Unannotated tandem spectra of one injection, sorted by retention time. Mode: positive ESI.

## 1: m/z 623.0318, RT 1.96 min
# strong [above 25% of base peak]
477.9843 540.0027 558.0152 623.0321
# medium [5-25%]
331.9387 351.9473 393.9613 413.9690 415.9645 455.9814 475.9878 541.0041
# weak [below 5%]
289.9253 457.9779

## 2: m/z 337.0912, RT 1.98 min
# strong [above 25% of base peak]
86.0128 107.0079 120.0419 136.0397 155.0477 261.1042 292.9684
# medium [5-25%]
70.0133 82.0172 110.0298 116.9474 129.0657 132.0276 156.0439 215.9637 233.1037 262.1091 274.9572

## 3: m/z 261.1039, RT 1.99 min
# strong [above 25% of base peak]
98.9313 107.0069 136.0394 154.0401 155.0484
# medium [5-25%]
70.0133 91.0085 108.0104 113.0304 116.9456 119.0098 120.0413 134.9599 137.0413 152.9734 170.0373 197.1018 261.1047

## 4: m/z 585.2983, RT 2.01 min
# strong [above 25% of base peak]
189.0581 541.3080 585.2981
# medium [5-25%]
155.0480 180.0485 223.0954 229.0975 308.1932 542.3111
# weak [below 5%]
127.0466 129.0643 141.0650 244.1079 256.1196 335.0784 352.1855 558.0169 582.3322

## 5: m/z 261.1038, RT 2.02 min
# strong [above 25% of base peak]
98.9311 107.0066 120.0415 136.0392 154.0403 155.0479 170.0378
# medium [5-25%]
70.0138 86.0125 91.0086 113.0304 116.9454 119.0099 134.9605 152.9742 197.1014 233.1055 261.1044

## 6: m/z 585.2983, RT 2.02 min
# strong [above 25% of base peak]
189.0595 541.3073 585.2980
# medium [5-25%]
155.0489 223.0949 308.1920 542.3151
# weak [below 5%]
127.0500 141.0664 180.0480 181.0680 183.0947 267.0888 284.1169 325.2222 331.1465 335.0790 352.1864

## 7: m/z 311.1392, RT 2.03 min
# strong [above 25% of base peak]
120.0409
# medium [5-25%]
70.0143 86.0134 103.0116 110.0294 116.0301 121.0435 127.0479 129.0639 136.0410 143.0444 158.0596 159.0438 171.0458 175.0890 231.0909 269.1078 304.1465

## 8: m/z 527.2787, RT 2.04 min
# strong [above 25% of base peak]
127.0484 155.0486 217.0932 244.1066
# medium [5-25%]
70.0132 156.0493 189.0585 197.1035 212.0770 226.1322 236.1166 254.1327 256.1124 261.1013 267.0549 274.1209 311.1564 527.2805

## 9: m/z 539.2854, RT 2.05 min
# strong [above 25% of base peak]
127.0486 155.0486 229.0952 539.2902
# medium [5-25%]
70.0145 132.0282 141.0672 169.1021 183.0881 189.0595 236.1177 255.1251 283.0887 286.1223 312.1524 492.2538 536.2436 537.2455

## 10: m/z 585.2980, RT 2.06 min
# strong [above 25% of base peak]
189.0587 541.3066 585.2980
# medium [5-25%]
141.0660 223.0950 308.1938 542.3085
# weak [below 5%]
155.0480 180.0474 181.0678 183.0939 190.0610 229.0965 267.0894 284.1178 325.2202 336.1912 352.1866

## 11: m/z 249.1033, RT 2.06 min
# strong [above 25% of base peak]
91.0080 120.0412 146.0254
# medium [5-25%]
72.0286 84.0324 103.0107 114.0015 121.0436 128.0121 130.0264 131.0471 139.0517 150.0272 150.9346 158.0635 175.0891 181.0666 210.9496

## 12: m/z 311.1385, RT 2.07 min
# strong [above 25% of base peak]
120.0410 175.0885
# medium [5-25%]
70.0131 84.0336 86.0126 103.0101 110.0305 115.0467 116.0307 121.0438 129.0635 136.0424 143.0443 149.0253 156.0447 158.0623 159.0452 171.0441

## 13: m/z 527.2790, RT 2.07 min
# strong [above 25% of base peak]
127.0481 155.0480 217.0945
# medium [5-25%]
70.0135 156.0498 169.1032 189.0593 226.1293 236.1171 244.1074 254.1312 256.1084 267.0575 274.1205 279.1172 311.1569 470.2538 527.2819

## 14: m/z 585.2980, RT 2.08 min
# strong [above 25% of base peak]
189.0592 541.3078 585.2985
# medium [5-25%]
223.0941 308.1931 542.3075
# weak [below 5%]
141.0659 155.0477 180.0467 181.0678 183.0952 190.0611 266.1665 267.0895 284.1158 309.1954 325.2183 352.1855

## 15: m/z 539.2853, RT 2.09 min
# strong [above 25% of base peak]
127.0482 155.0487 229.0955 539.2900
# medium [5-25%]
70.0133 132.0289 230.0988 236.1166 255.1241 256.1260 283.0868 286.1239 311.1573 312.1510 317.1660 492.2543 536.2427 537.2505

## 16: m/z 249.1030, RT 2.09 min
# strong [above 25% of base peak]
91.0085 120.0412 146.0251
# medium [5-25%]
84.0329 103.0104 110.0287 114.0023 119.0368 121.0425 128.0111 147.0276 150.0261 150.9332 158.0638 159.0651 160.0799 175.0921 203.0918

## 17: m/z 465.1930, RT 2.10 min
# strong [above 25% of base peak]
86.0130 120.0410 171.0458 261.1052 318.1151
# medium [5-25%]
110.0307 121.0447 129.0653 143.0455 148.0256 156.0435 187.0445 189.0595 205.0569 233.1048 262.1060 319.1187 465.1929

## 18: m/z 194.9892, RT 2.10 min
# strong [above 25% of base peak]
70.0137 72.8858 124.0734 132.9214 150.9348 154.0404
# medium [5-25%]
70.9059 72.0300 90.9007 98.0164 100.0310 108.9169 141.1014 142.9200 153.0322 168.9494 169.1012 173.9535

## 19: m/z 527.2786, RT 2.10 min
# strong [above 25% of base peak]
127.0483 155.0483 217.0939 274.1226 527.2836
# medium [5-25%]
70.0132 156.0488 169.1028 197.1011 226.1308 236.1173 244.1072 254.1280 256.1093 261.1038 267.0578 286.1243 311.1561

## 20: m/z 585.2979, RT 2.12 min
# strong [above 25% of base peak]
189.0590 541.3074 585.2983
# medium [5-25%]
141.0664 183.0939 223.0957 308.1918 542.3097
# weak [below 5%]
152.0482 155.0471 180.0466 181.0678 266.1676 267.0906 284.1165 325.2220 352.1879 524.2781

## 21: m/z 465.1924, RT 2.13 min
# strong [above 25% of base peak]
86.0126 120.0410 143.0463 171.0460 318.1148
# medium [5-25%]
121.0455 148.0271 189.0581 205.0560 233.1067 261.1042 319.1184 465.1902
# weak [below 5%]
110.0298 129.0646 130.0115 300.1058

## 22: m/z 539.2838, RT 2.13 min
# strong [above 25% of base peak]
127.0491 155.0485 229.0958 283.0889 286.1239 536.2464 539.2900
# medium [5-25%]
70.0137 132.0280 189.0589 254.1290 255.1266 261.1036 280.0800 311.1553 312.1533 408.2184 537.2475

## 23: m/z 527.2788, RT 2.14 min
# strong [above 25% of base peak]
127.0483 155.0484 217.0934 267.0587 527.2824
# medium [5-25%]
70.0137 129.0642 156.0488 169.1049 189.0569 229.0951 244.1096 254.1299 256.1088 261.1042 274.1209 286.1232 311.1569

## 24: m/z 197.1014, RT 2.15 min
# strong [above 25% of base peak]
70.0141 124.0732 154.0403 169.1030 197.1014
# medium [5-25%]
72.0305 98.0156 98.9311 100.0321 132.9208 137.0326 141.1032 150.9345 153.0318 155.0432 180.0738
# weak [below 5%]
116.9454 152.9738

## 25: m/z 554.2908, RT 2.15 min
# strong [above 25% of base peak]
127.0487 155.0484 244.1080 301.1348 335.0781 377.0924 554.2919
# medium [5-25%]
156.0502 169.0661 226.0954 226.1313 236.1166 302.1375 311.1549 317.0673 331.1037 359.0811 513.3118

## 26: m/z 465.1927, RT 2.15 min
# strong [above 25% of base peak]
86.0127 120.0412 171.0457 318.1152
# medium [5-25%]
110.0297 143.0460 148.0262 187.0450 189.0591 205.0559 233.1044 261.1044 300.1025 319.1173 465.1926
# weak [below 5%]
129.0640 136.0383

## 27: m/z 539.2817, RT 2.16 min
# strong [above 25% of base peak]
127.0479 155.0482 229.0947 283.0872 286.1229 536.2438 539.2871
# medium [5-25%]
70.0136 120.0413 136.0387 189.0597 255.1266 261.1031 270.1279 311.1549 312.1521 492.2505 537.2441

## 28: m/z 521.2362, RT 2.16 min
# strong [above 25% of base peak]
261.1038
# medium [5-25%]
136.0393 155.0481 262.1068

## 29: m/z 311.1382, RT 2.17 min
# strong [above 25% of base peak]
120.0409
# medium [5-25%]
86.0120 98.9320 110.0281 116.0300 116.9465 121.0441 129.0654 134.9602 143.0448 156.0448 158.0610 159.0434 175.0897 179.0899 187.0413 269.1061 287.0528

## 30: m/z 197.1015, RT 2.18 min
# strong [above 25% of base peak]
70.0140 124.0732 154.0402 197.1015
# medium [5-25%]
72.0297 98.0155 100.0314 141.1030 150.9350 153.0321 155.0445 169.1029
# weak [below 5%]
137.0345 180.0726

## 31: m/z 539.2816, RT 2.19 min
# strong [above 25% of base peak]
127.0487 136.0395 155.0483 197.1009 229.0955 286.1230 536.2440 539.2879
# medium [5-25%]
120.0407 171.0469 189.0589 255.1237 261.1036 311.1556 312.1516 341.1155 492.2509 537.2516

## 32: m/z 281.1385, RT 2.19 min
# strong [above 25% of base peak]
120.0412 244.1456
# medium [5-25%]
84.0337 86.0131 98.9313 103.0114 110.0553 116.9462 121.0446 127.0488 129.0635 130.0489 134.9599 143.0454 147.0781 155.0471 171.0463 266.1682

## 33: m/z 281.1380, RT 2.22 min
# strong [above 25% of base peak]
120.0413 244.1442
# medium [5-25%]
70.0137 84.0331 98.9317 103.0105 110.0562 116.9457 121.0447 127.0475 129.0650 130.0479 143.0472 147.0782 155.0482 171.0459 194.9909 226.1318

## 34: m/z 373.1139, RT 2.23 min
# strong [above 25% of base peak]
70.0136 83.9973 84.0327 86.0128 98.9315 110.0295 116.9456 129.0645 134.9591 152.9734 194.9723 197.1015 212.9835 313.0923 331.1054 333.0402
# medium [5-25%]
120.0401 175.0888

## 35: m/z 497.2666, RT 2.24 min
# strong [above 25% of base peak]
127.0485 155.0484 187.0798 197.1025 244.1077
# medium [5-25%]
70.0137 86.0495 129.0656 136.0393 156.0483 169.1028 189.0592 201.0967 229.0953 254.1302 311.1560 319.1111 497.2690

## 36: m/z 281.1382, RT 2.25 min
# strong [above 25% of base peak]
120.0406
# medium [5-25%]
70.0140 84.0335 86.0127 98.9309 103.0108 110.0300 116.9458 127.0489 129.0647 130.0493 134.9592 136.0399 143.0450 147.0788 155.0484 171.0471 244.1427

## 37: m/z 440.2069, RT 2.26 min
# strong [above 25% of base peak]
70.0136 169.1025 266.0945 337.1740
# medium [5-25%]
110.0305 120.0418 127.0479 129.0646 136.0396 155.0479 169.0292 170.1073 183.0483 197.1006 238.0962 267.0969 272.1402 338.1748

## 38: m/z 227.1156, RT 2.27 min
# strong [above 25% of base peak]
86.0134 86.0492 114.0146 136.0757 153.1052 170.0379 199.1182 227.1160
# medium [5-25%]
67.9975 70.0140 114.0506 143.0461 153.0321 154.0900 171.0431
# weak [below 5%]
154.1079 200.1219 210.0873

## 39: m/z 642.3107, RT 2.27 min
# strong [above 25% of base peak]
127.0483 155.0480 169.1028 217.0938 256.1091 270.0898 274.1217 323.1571 341.1693 369.1650 398.1953 426.1900 470.2572 642.3140
# medium [5-25%]
70.0140 197.1016 252.0771 254.1302

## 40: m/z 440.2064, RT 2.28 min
# strong [above 25% of base peak]
70.0135 169.1027 266.0945 337.1735
# medium [5-25%]
110.0296 120.0413 127.0499 129.0637 155.0488 169.0298 170.1048 183.0481 189.0585 197.1025 238.0982 267.0976 272.1434 338.1764

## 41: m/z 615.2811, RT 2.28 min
# strong [above 25% of base peak]
247.0901 615.2827
# medium [5-25%]
129.0638 150.0242 209.0668 222.0998 240.1128 248.0928 351.1534 369.1662 466.2221
# weak [below 5%]
70.0140 181.0684 249.0873 286.1230 370.1697

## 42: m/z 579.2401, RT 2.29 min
# strong [above 25% of base peak]
120.0418 171.0455 189.0584 191.0379 233.1051 242.0918 261.1043 331.1035 357.1290 361.1182 432.1656 579.2408
# medium [5-25%]
86.0131 143.0455 214.0935 318.1302 361.1743 433.1666

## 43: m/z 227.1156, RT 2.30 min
# strong [above 25% of base peak]
86.0129 86.0493 114.0141 136.0759 153.1049 170.0380 199.1177 227.1157
# medium [5-25%]
67.9976 70.0137 114.0500 143.0456 153.0328 154.0901 157.9995 169.0296 171.0426 200.1202

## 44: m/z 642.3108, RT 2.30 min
# strong [above 25% of base peak]
155.0488 169.1026 217.0937 256.1094 270.0892 274.1213 323.1582 341.1690 369.1663 398.1936 426.1906 470.2561 642.3130
# medium [5-25%]
70.0139 127.0485 224.0793 252.0765 254.1288

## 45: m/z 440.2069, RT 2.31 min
# strong [above 25% of base peak]
70.0137 129.0651 169.1028 197.1013 266.0955 337.1742
# medium [5-25%]
110.0289 120.0413 127.0482 143.0461 155.0492 156.0445 173.0610 183.0485 189.0599 238.0966 267.0983 272.1434

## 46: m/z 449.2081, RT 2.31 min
# strong [above 25% of base peak]
141.0672 203.0912 227.1157 249.1026 405.2161 449.2078
# medium [5-25%]
70.0142 110.0293 120.0410 127.0484 152.0475 153.0686 180.0472 199.0811 258.1364 302.1307 346.1638 388.1899

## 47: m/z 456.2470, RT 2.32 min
# strong [above 25% of base peak]
227.1156 456.2509
# medium [5-25%]
70.0135 86.0494 115.0450 127.0476 155.0486 171.0452 173.0612 183.1201 189.0958 197.1017 209.0664 228.1188 240.1227 261.1043 268.1187 343.1597

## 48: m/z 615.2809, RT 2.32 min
# strong [above 25% of base peak]
189.0594 247.0902 575.2913 615.2877
# medium [5-25%]
70.0140 127.0489 129.0644 150.0244 155.0482 181.0672 209.0664 240.1136 248.0938 256.1198 286.1234 342.1796 351.1533 369.1666

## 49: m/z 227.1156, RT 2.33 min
# strong [above 25% of base peak]
86.0129 86.0495 114.0141 114.0505 136.0757 170.0377 199.1175 227.1158
# medium [5-25%]
67.9975 70.0139 71.9938 113.0299 125.0325 143.0462 153.1056 154.0895 171.0429 181.1048

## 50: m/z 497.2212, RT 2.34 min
# strong [above 25% of base peak]
127.0484 136.0392 155.0489 201.0965 229.0950 279.0798
# medium [5-25%]
70.0139 86.0496 129.0646 155.0847 156.0471 181.0684 183.0848 227.1161 262.0512 280.0829 286.1238 364.1771

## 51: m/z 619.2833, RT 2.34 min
# strong [above 25% of base peak]
189.0590 540.0031 575.2927 619.2838
# medium [5-25%]
227.1155 256.1206 342.1806 393.9596 413.9671 415.9646 455.9810 475.9868 477.9844 558.0138 576.2943
# weak [below 5%]
120.0412 141.0670 223.0953

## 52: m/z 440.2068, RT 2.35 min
# strong [above 25% of base peak]
70.0141 110.0294 120.0407 127.0481 129.0639 155.0486 169.1028 173.0621 197.1014 227.1158 266.0948 337.1736
# medium [5-25%]
84.0329 86.0499 143.0456 156.0434 171.0455 212.0776

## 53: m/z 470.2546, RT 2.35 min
# strong [above 25% of base peak]
127.0485 155.0488 187.0796 197.1020 227.1165
# medium [5-25%]
86.0493 110.0294 129.0652 183.0480 225.0996 228.1178 243.1125 244.1084 273.1113 301.0914 319.1033 357.1640 368.1722

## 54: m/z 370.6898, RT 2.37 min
# strong [above 25% of base peak]
70.0138 86.0491 175.0887 199.0813 227.0802 314.1447
# medium [5-25%]
110.0292 155.0479 156.0448 158.0592 181.0676 209.0666 227.1167 269.1046 287.1179 288.1862 349.7065 369.1148

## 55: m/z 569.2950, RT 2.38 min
# strong [above 25% of base peak]
155.0482 171.0455 245.0917 302.1188 359.0785 569.3016
# medium [5-25%]
127.0485 129.0648 132.0286 143.0461 156.0455 189.0599 227.1156 268.1204 286.0862 341.0672 360.0824 474.2114

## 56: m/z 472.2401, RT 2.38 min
# strong [above 25% of base peak]
189.0588 197.1015 227.1159 243.1126 249.1007 273.1108 368.1738
# medium [5-25%]
86.0493 110.0289 155.0486 187.0800 225.1006 228.1180 244.1099 319.1036 360.6766 368.6748 470.2562

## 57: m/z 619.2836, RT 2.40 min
# strong [above 25% of base peak]
189.0587 540.0030 575.2921 619.2836
# medium [5-25%]
342.1805 455.9803 475.9888 477.9836 558.0160 576.2957
# weak [below 5%]
120.0409 141.0664 183.0957 223.0959 284.1181 386.1714 393.9617 413.9682

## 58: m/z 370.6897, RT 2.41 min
# strong [above 25% of base peak]
70.0140 84.0338 86.0492 110.0299 129.0643 156.0442 175.0884 185.0996 199.0808 227.0791 227.1167
# medium [5-25%]
86.0129 116.0301 127.0473 155.0474 197.0991 314.1455 329.1165

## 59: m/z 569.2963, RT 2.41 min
# strong [above 25% of base peak]
155.0482 171.0459 245.0919 286.0868 474.2129 569.3017
# medium [5-25%]
127.0484 132.0283 143.0462 156.0446 189.0593 201.0968 227.1151 229.0952 302.1177 359.0785 371.1814 399.1785

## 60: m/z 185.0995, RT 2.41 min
# strong [above 25% of base peak]
86.0492 112.0709 112.9936 128.0193
# medium [5-25%]
69.0196 71.9929 87.0528 98.0510 114.0512 120.9695 136.9926 138.9836 140.0726 141.9840 157.1016 159.9955 185.1010
# weak [below 5%]
127.0074

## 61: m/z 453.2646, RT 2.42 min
# strong [above 25% of base peak]
227.1160
# medium [5-25%]
181.1045 228.1192
# weak [below 5%]
153.1053

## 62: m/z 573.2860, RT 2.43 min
# strong [above 25% of base peak]
286.0866 474.2104 571.2481 573.2858
# medium [5-25%]
86.0128 127.0487 129.0644 155.0489 171.0455 189.0593 201.0973 227.1159 229.0947 317.1678 371.1823 399.1798 428.1877 475.2144

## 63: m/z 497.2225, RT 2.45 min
# strong [above 25% of base peak]
127.0481 136.0394 155.0492 156.0447 201.0973 227.1168 230.0905 279.0791 477.2220
# medium [5-25%]
70.0142 86.0498 110.0291 129.0647 173.0623 189.0591 213.0603 229.0948 231.0929

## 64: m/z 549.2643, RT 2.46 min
# strong [above 25% of base peak]
115.0459 127.0483 155.0485 181.0679 198.0973 209.0669 226.0954 229.0954 286.1225 341.1693
# medium [5-25%]
70.0140 132.0288 227.0964 306.1295 323.1572 324.1421 325.1717 343.1054

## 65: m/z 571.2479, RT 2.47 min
# strong [above 25% of base peak]
571.2474
# medium [5-25%]
127.0486 155.0484 171.0457 226.0951 227.1164 245.0921 286.0865 428.1829 474.1917 475.1953 569.3018
# weak [below 5%]
129.0643 132.0276 189.0581 229.0957 456.1845 525.3099

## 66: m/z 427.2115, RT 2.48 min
# strong [above 25% of base peak]
70.0139 215.1145
# medium [5-25%]
86.0498 110.0299 120.0403 127.0480 129.0652 136.0399 140.0355 153.0692 155.0482 156.0454 169.1032 175.0882 187.0784 197.1018 216.1178 227.1180

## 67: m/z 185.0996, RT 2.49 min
# strong [above 25% of base peak]
71.9936 86.0492 112.0706 114.0504 140.0715
# medium [5-25%]
84.0335 96.0249 112.9924 118.9779 128.0195 132.9821 136.9941 138.9159 138.9847 141.0772 157.0998 183.0710 185.1009

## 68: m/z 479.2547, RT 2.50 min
# strong [above 25% of base peak]
110.0297 156.0439 405.1650 476.2048
# medium [5-25%]
86.0488 120.0410 197.1019 227.1147 235.0957 251.0638 253.1093 255.1247 334.1735 362.1703 406.1696 477.2106 477.2404 479.2566

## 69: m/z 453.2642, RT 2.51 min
# strong [above 25% of base peak]
181.0681 227.1161
# medium [5-25%]
70.0140 86.0130 86.0496 120.0413 127.0485 153.1055 155.0485 181.1048 183.0844 187.0795 209.1042 228.1190 229.0783 244.1082

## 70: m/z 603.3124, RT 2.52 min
# strong [above 25% of base peak]
244.1080 603.3113
# medium [5-25%]
136.0395 147.0420 169.1028 197.1018 233.1056 245.1106 261.1042 407.1844 504.2412
# weak [below 5%]
227.0795 360.1804

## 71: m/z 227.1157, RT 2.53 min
# strong [above 25% of base peak]
125.0324 181.0683 183.0629
# medium [5-25%]
86.0132 86.0489 115.0144 142.0299 153.0683 153.1060 184.0660
# weak [below 5%]
67.9980 70.0141 181.1047 182.0694

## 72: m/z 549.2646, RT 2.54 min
# strong [above 25% of base peak]
127.0485 155.0484 229.0953 286.1230
# medium [5-25%]
70.0138 115.0461 132.0284 181.0685 183.1211 198.0967 209.0668 226.0956 240.1495 250.1350 325.1736 341.1694 394.2356 422.2320

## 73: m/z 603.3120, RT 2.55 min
# strong [above 25% of base peak]
244.1078
# medium [5-25%]
136.0396 147.0420 169.1026 197.1021 227.0793 233.1055 245.1112 261.1039 407.1837 504.2406 603.3114
# weak [below 5%]
70.0137 360.1808

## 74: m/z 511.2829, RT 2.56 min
# strong [above 25% of base peak]
127.0482 155.0484 187.0795 244.1081
# medium [5-25%]
70.0139 86.0496 156.0492 175.0881 183.1206 212.0785 240.1486 245.0991 250.1346 261.1033 268.1470 325.1731 470.3028 511.2850

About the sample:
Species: Photobacterium galatheae
Acquired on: impact HD
Preparation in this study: Culture extracts by C18 SPE, resuspended in 80% methanol with amitriptyline standard; UltiMate 3000 UPLC, Kinetex C18 column (50x2.1 mm), Maxis Q-TOF, ESI positive, 5-100% acetonitrile gradient.
Medium: DSMZ medium 1
Setting: growth temperature 30 C
Strain: DSM 100496
Extract: methanol
Project: Untargeted LC-MS/MS bacterial exometabolome
